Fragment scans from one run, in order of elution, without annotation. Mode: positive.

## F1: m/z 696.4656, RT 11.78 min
64.9799,2; 115.0760,4; 129.9887,3; 158.9655,5; 216.9229,3; 218.9186,2; 226.9571,5; 365.1294,3; 379.2440,3; 387.2392,2; 389.2433,2; 408.2632,2; 408.7603,3; 447.2860,2; 466.2967,3; 680.8034,7; 681.1315,7; 681.4611,2; 681.7920,2; 693.4690,2; 696.4687,100

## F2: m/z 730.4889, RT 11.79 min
158.9636,4; 217.0828,4; 226.9505,9; 265.9629,9; 590.3771,5; 686.4376,6; 686.7986,80; 687.1354,78; 687.4688,64; 687.5726,4; 687.8082,33; 688.1384,18; 705.4739,13; 705.8116,25; 706.1473,12; 706.4807,13; 706.8183,5; 728.4952,4; 730.4890,100

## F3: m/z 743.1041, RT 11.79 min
216.9247,7; 226.9560,7; 686.7994,95; 687.1356,100; 687.2961,5; 687.4701,57; 687.7981,26; 688.1324,12; 688.4664,5

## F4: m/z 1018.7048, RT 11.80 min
129.9897,3; 216.9198,4; 226.9509,5; 265.9679,4; 686.7944,5; 687.4644,3; 687.8055,3; 1018.7066,100

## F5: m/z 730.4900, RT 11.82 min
90.9795,5; 158.9663,7; 216.9242,8; 226.9539,8; 265.9632,6; 515.3452,3; 686.4341,10; 686.8039,51; 687.1346,80; 687.4740,32; 687.8052,19; 687.9440,4; 688.1393,11; 700.8204,5; 705.4838,17; 705.8109,23; 706.1450,34; 706.4833,30; 706.8083,8; 707.1517,7; 707.4824,4; 730.4892,100

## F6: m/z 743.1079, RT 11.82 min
129.9862,5; 226.9486,9; 686.8003,100; 687.1327,98; 687.4724,69; 687.8032,26; 688.1412,10; 688.4767,4; 724.2433,5

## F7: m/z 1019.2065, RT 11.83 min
129.9913,5; 158.9635,4; 216.9225,5; 226.9536,14; 686.7930,3; 687.1364,4; 687.4709,5; 1019.2053,100

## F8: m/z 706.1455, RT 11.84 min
226.9540,2; 365.1353,2; 686.8026,47; 687.1348,52; 687.4705,29; 687.8078,14; 688.1375,3; 706.1469,100

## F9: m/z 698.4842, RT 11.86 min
681.1376,6; 681.4694,4; 696.1323,81; 696.4659,100; 696.7991,52

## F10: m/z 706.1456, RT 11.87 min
226.9537,2; 365.1348,1; 686.7997,35; 687.1330,31; 687.4688,16; 687.8018,10; 688.1366,2; 706.1461,100

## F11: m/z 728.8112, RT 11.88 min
129.9878,6; 158.9688,8; 216.9277,11; 218.9225,5; 226.9558,7; 552.9980,5; 685.4313,18; 686.4406,12; 686.8046,33; 687.1343,27; 687.4811,15; 687.8069,10; 700.4771,6; 705.4800,46; 705.8140,44; 706.1448,92; 706.4810,100; 706.8124,60; 707.1488,25; 707.4760,10; 726.4579,5

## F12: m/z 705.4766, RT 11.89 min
158.9643,2; 226.9520,3; 365.1370,3; 686.8007,41; 687.1340,33; 687.4697,18; 687.8012,9; 688.1363,2; 705.4748,100

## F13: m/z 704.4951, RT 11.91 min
129.9882,6; 216.9276,5; 223.0629,6; 226.9518,29; 365.1393,6; 445.2802,4; 621.4055,4; 686.8004,99; 687.1327,100; 687.4683,41; 687.8000,12; 702.4760,4

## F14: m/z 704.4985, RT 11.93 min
90.9770,12; 117.0926,6; 129.9891,9; 158.9648,10; 226.9538,26; 365.1401,16; 438.2892,11; 467.8132,7; 496.3262,9; 525.3522,8; 621.4245,10; 679.4573,8; 681.4659,7; 686.8050,90; 687.1378,100; 687.4681,54; 687.7956,13; 701.3428,6

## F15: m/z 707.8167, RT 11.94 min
686.8004,6; 687.1345,5; 687.4669,4; 705.4766,19; 705.8079,19; 706.1475,100

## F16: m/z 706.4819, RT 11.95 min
365.1402,1; 686.7967,3; 687.1349,4; 687.4672,2; 687.8034,1; 706.4824,100

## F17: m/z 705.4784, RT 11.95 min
90.9789,2; 129.9905,2; 200.9557,3; 216.9219,3; 226.9532,5; 233.1729,2; 331.2141,2; 365.1359,5; 380.2457,4; 438.2861,3; 467.3142,3; 467.8172,3; 525.3474,2; 583.3923,2; 686.7968,22; 687.1342,17; 687.4727,14; 687.8058,7; 703.5728,2; 703.7700,2; 705.4752,100

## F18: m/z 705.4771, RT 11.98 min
82.9456,3; 158.9657,4; 226.9504,4; 265.9627,3; 365.1342,6; 447.2929,8; 467.3099,6; 496.3314,4; 496.8295,3; 503.3263,3; 525.3490,4; 621.4172,4; 686.7992,16; 687.1396,19; 687.4727,10; 705.4775,100

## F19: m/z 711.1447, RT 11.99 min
158.9638,6; 216.9225,7; 365.1298,4; 686.7972,40; 687.1337,34; 687.4642,23; 687.7940,7; 688.1359,7; 688.4728,4; 706.4809,6; 706.8101,9; 707.1537,23; 707.4848,100; 707.8174,70; 708.1544,31; 708.4829,5; 711.1397,66

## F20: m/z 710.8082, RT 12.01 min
686.8025,6; 687.1321,6; 687.4674,4; 706.4804,5; 706.8167,25; 707.1516,100; 707.4854,69; 707.8205,29; 708.1552,9; 710.8069,17

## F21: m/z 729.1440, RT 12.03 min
706.1479,84; 706.4824,100; 706.8175,61; 707.1536,28; 707.4823,14; 725.8307,5

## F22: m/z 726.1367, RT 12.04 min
685.4393,4; 706.1478,92; 706.4825,100; 706.8164,49; 707.1495,24; 707.4875,11; 724.4980,4

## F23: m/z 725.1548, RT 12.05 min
216.9237,6; 226.9546,5; 706.1477,100; 706.4818,96; 706.8157,67; 707.1555,24; 707.4861,11; 707.8183,6; 725.1566,20

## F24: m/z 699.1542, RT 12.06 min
117.0927,37; 175.1330,21; 313.2009,22; 331.2101,19; 351.2270,24; 371.2432,33; 380.2481,61; 380.7484,32; 389.2530,44; 409.2681,100; 409.7704,40; 429.2842,20; 438.2887,85; 438.7912,45; 447.2928,59; 467.3075,77; 467.8110,53; 495.3227,19; 496.3288,68; 496.8304,33; 505.3367,32; 525.3532,60; 554.3699,43; 583.3936,36; 603.4167,23; 679.4659,19; 696.1303,19; 696.4686,20

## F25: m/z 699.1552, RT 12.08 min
117.0930,43; 175.1333,17; 186.1235,19; 313.2008,31; 331.2120,24; 351.2255,41; 351.7241,17; 371.2444,26; 380.2455,60; 380.7492,22; 389.2519,59; 409.2676,86; 409.7703,39; 438.2898,100; 438.7889,34; 447.2929,48; 467.3087,52; 467.8110,60; 496.3302,52; 496.8337,39; 505.3354,28; 525.3516,49; 525.8565,26; 554.3711,34; 554.8782,21; 583.3881,24; 583.8948,27; 641.4314,19

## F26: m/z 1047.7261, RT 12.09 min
158.9700,4; 216.9233,10; 218.9199,4; 226.9518,12; 410.8622,3; 1047.7222,100

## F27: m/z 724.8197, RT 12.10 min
216.9225,8; 226.9521,4; 706.1471,78; 706.4825,100; 706.8159,53; 707.1528,23; 707.4852,13; 724.8217,14

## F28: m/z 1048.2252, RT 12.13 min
90.9796,4; 158.9666,6; 216.9244,4; 218.9230,3; 226.9515,28; 362.9266,6; 378.9247,2; 430.9182,3; 472.9002,3; 708.8261,3; 778.8013,2; 1048.2260,100

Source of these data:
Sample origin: Homo sapiens
Instrument: maXis
Run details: material: rectal swab; clinical group: pregnant; treatment: after probiotic supplement; method: C18 RP-UHPLC, positive, Bruker maXis Impact
Dataset: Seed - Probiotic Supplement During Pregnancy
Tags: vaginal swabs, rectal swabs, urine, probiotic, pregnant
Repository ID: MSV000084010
